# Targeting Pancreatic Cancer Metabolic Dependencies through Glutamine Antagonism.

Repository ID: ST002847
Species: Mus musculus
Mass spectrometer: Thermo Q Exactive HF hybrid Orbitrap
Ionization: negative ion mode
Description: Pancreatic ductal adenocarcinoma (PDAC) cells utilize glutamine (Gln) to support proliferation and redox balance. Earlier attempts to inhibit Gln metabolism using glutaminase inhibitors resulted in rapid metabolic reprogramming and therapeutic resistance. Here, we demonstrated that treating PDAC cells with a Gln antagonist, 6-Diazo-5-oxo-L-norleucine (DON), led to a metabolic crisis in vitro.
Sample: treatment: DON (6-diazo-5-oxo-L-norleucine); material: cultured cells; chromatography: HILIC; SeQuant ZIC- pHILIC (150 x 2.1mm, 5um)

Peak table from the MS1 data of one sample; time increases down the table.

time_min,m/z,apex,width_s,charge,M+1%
0.12,295.263,1.8e5,5,-,-
0.12,113.023,1.8e5,7,-,-
0.12,91.037,1.7e5,4,-,-
0.12,96.008,1.7e5,9,-,-
0.12,185.118,1.7e5,7,-,-
0.12,99.007,1.7e5,9,-,-
0.12,125.023,1.6e5,5,-,-
0.12,83.013,1.6e5,5,-,-
0.12,142.050,1.6e5,5,-,-
0.12,251.201,1.6e5,5,-,-
0.12,78.081,1.5e5,7,-,-
0.12,151.040,1.5e5,14,-,-
0.12,277.216,1.5e5,5,-,-
0.12,199.133,1.5e5,7,-,-
0.12,116.034,1.5e5,5,-,-
0.12,331.263,1.4e5,5,-,-
0.12,156.040,1.4e5,6,-,-
0.12,213.185,1.4e5,7,-,-
0.12,174.098,1.4e5,9,-,-
0.12,113.034,1.4e5,4,-,-
0.12,150.055,1.4e5,9,-,-
0.12,327.232,1.3e5,5,-,-
0.12,97.028,1.3e5,5,-,-
0.12,311.295,1.3e5,5,-,-
0.12,337.310,1.3e5,7,-,-
0.12,488.070,1.3e5,5,-,-
0.12,108.044,1.3e5,6,-,-
0.12,185.154,1.3e5,9,-,-
0.12,213.149,1.2e5,5,-,-
0.12,126.055,1.2e5,7,-,-
0.12,130.050,1.2e5,5,-,-
0.12,78.101,1.2e5,5,-,-
0.12,100.039,1.2e5,5,-,-
0.12,78.092,1.2e5,6,-,-
0.12,78.115,1.2e5,7,-,-
0.12,193.071,1.2e5,9,-,-
0.12,123.055,1.1e5,5,-,-
0.12,299.259,1.1e5,5,-,-
0.12,128.052,1.1e5,12,-,-
0.12,239.201,1.1e5,7,-,-
0.12,140.070,1.1e5,9,-,-
0.12,137.023,1.1e5,11,-,-
0.12,117.018,1.0e5,8,-,-
0.12,78.080,1.0e5,7,-,-
0.12,80.011,1.0e5,4,-,-
0.12,277.143,1.0e5,7,-,-
0.12,301.216,1.0e5,11,-,-
0.12,154.050,1.0e5,7,-,-
0.12,78.104,1.0e5,7,-,-
0.12,173.118,9.9e4,14,-,-
0.12,144.065,9.7e4,9,-,-
0.12,119.033,9.6e4,5,-,-
0.12,192.102,9.6e4,10,-,-
0.12,187.096,9.6e4,5,-,-
0.12,199.096,9.6e4,5,-,-
0.12,293.247,9.6e4,11,-,-
0.12,122.084,9.6e4,5,-,-
0.12,239.139,9.5e4,9,-,-
0.12,329.247,9.4e4,9,-,-
0.12,171.077,9.2e4,9,-,-
0.12,127.038,9.0e4,7,-,-
0.12,242.175,9.0e4,9,-,-
0.12,153.065,8.9e4,5,-,-
0.12,183.102,8.8e4,5,-,-
0.12,141.066,8.8e4,12,-,-
0.12,389.326,8.8e4,5,-,-
0.12,139.050,8.7e4,9,-,-
0.12,209.117,8.7e4,7,-,-
0.12,96.976,8.6e4,6,-,-
0.12,145.085,8.5e4,7,-,-
0.12,140.034,8.4e4,5,-,-
0.12,248.972,8.3e4,4,-,-
0.12,139.039,8.3e4,9,-,-
0.12,169.086,8.3e4,7,-,-
0.12,158.081,8.3e4,15,-,-
0.12,155.071,8.3e4,5,-,-
0.12,109.028,8.2e4,7,-,-
0.12,165.018,8.2e4,4,-,-
0.12,155.045,8.1e4,8,-,-
0.12,78.109,8.0e4,9,-,-
0.12,138.018,8.0e4,7,-,-
0.12,158.089,7.8e4,7,-,-
0.12,99.044,7.4e4,9,-,-
0.12,144.110,7.4e4,11,-,-
0.12,83.049,7.4e4,7,-,-
0.12,181.086,7.2e4,7,-,-
0.12,151.050,7.2e4,5,-,-
0.12,78.097,7.1e4,9,-,-
0.12,122.018,7.0e4,9,-,-
0.12,155.106,7.0e4,9,-,-
0.12,125.898,6.9e4,8,-,-
0.12,257.175,6.9e4,9,-,-
0.12,152.071,6.8e4,9,-,-
0.12,249.149,6.8e4,10,-,-
0.12,78.105,6.7e4,8,-,-
0.12,78.080,6.7e4,5,-,-
0.12,127.075,6.7e4,11,-,-
0.12,170.082,6.6e4,7,-,-
0.12,152.070,6.6e4,11,-,-
0.12,145.086,6.6e4,7,-,-
0.12,78.103,6.5e4,7,-,-
0.12,164.034,6.5e4,7,-,-
0.12,122.039,6.4e4,12,-,-
0.12,329.190,6.4e4,9,-,-
0.12,141.018,6.4e4,10,-,-
0.12,158.125,6.4e4,11,-,-
0.12,153.029,6.3e4,10,-,-
0.12,121.004,6.3e4,5,-,-
0.12,93.823,6.2e4,9,-,-
0.12,78.082,6.2e4,9,-,-
0.12,184.061,6.1e4,5,-,-
0.12,178.087,6.1e4,15,-,-
0.12,148.040,6.1e4,7,-,-
0.12,113.059,6.0e4,11,-,-
0.12,167.070,6.0e4,9,-,-
0.12,78.085,6.0e4,7,-,-
0.12,197.117,5.9e4,8,-,-
0.12,173.045,5.9e4,9,-,-
0.12,173.081,5.8e4,9,-,-
0.12,122.050,5.8e4,6,-,-
0.12,202.071,5.7e4,5,-,-
0.12,333.278,5.7e4,11,-,-
0.12,122.052,5.6e4,7,-,-
0.12,121.994,5.6e4,5,-,-
0.12,264.160,5.6e4,11,-,-
0.12,121.991,5.5e4,11,-,-
0.12,78.091,5.4e4,4,-,-
0.12,97.039,5.4e4,10,-,-
0.12,122.026,5.0e4,7,-,-
0.12,207.102,4.8e4,7,-,-
0.12,144.044,4.7e4,14,-,-
0.12,152.034,4.6e4,9,-,-
0.12,141.029,4.5e4,8,-,-
0.12,78.111,4.4e4,12,-,-
0.12,78.112,4.4e4,9,-,-
0.12,78.107,4.3e4,10,-,-
0.12,168.066,4.3e4,9,-,-
0.12,122.015,4.2e4,7,-,-
0.12,182.045,4.1e4,6,-,-
0.12,172.097,4.1e4,4,-,-
0.12,365.341,4.0e4,13,-,-
0.12,126.018,3.8e4,11,-,-
0.12,78.091,3.8e4,9,-,-
0.12,313.077,3.7e4,9,-,-
0.12,78.103,3.7e4,13,-,-
0.12,123.019,3.6e4,11,-,-
0.12,78.114,3.5e4,9,-,-
0.15,162.959,1.9e5,6,-,-
0.15,150.001,1.7e5,9,-,-
0.15,126.029,1.5e5,8,-,-
0.15,239.059,1.2e5,11,-,-
0.15,235.169,1.2e5,15,-,-
0.15,95.979,1.1e5,7,-,-
0.15,228.931,9.5e4,5,-,-
0.15,122.023,9.5e4,15,-,-
0.15,121.999,9.2e4,6,-,-
0.15,122.044,9.1e4,9,-,-
0.15,330.998,8.6e4,8,-,-
0.15,121.039,8.0e4,18,-,-
0.15,137.024,7.4e4,12,-,-
0.15,98.965,6.4e4,6,-,-
0.15,137.104,5.9e4,8,-,-
0.15,247.169,5.3e4,12,-,-
0.15,156.065,4.6e4,9,-,-
0.15,122.031,4.3e4,7,-,-
0.15,78.100,4.0e4,8,-,-
0.15,78.117,4.0e4,8,-,-
0.15,138.055,3.7e4,9,-,-
0.15,169.122,3.7e4,8,-,-
0.15,211.133,3.6e4,10,-,-
0.15,141.091,3.6e4,14,-,-
0.15,163.039,3.5e4,11,-,-
0.15,141.054,3.1e4,11,-,-
0.17,255.307,1.5e5,18,-,-
0.17,116.899,1.3e5,7,-,-
0.17,122.022,1.2e5,10,-,-
0.17,281.334,1.2e5,19,-,-
0.17,78.083,1.0e5,7,-,-
0.17,122.000,9.9e4,9,-,-
0.17,78.094,9.6e4,8,-,-
0.17,205.159,8.5e4,8,-,-
0.17,223.027,8.1e4,10,-,-
0.17,146.023,7.5e4,11,-,-
0.17,122.043,7.4e4,9,-,-
0.17,283.351,7.3e4,18,-,-
0.17,170.996,7.1e4,8,-,-
0.17,167.056,6.2e4,8,-,-
0.17,164.071,5.7e4,11,-,-
0.17,72.008,4.3e4,11,-,-
0.17,111.008,4.3e4,14,-,-
0.17,123.007,3.7e4,11,-,-
0.17,111.044,3.6e4,12,-,-
0.17,133.064,3.5e4,5,-,-
0.17,163.111,3.4e4,20,-,-
0.17,191.107,3.3e4,12,-,-
0.17,136.040,3.2e4,20,-,-
0.17,122.067,3.2e4,7,-,-
0.17,135.030,2.7e4,22,-,-
0.17,168.102,2.6e4,12,-,-
0.17,229.025,2.6e4,8,-,-
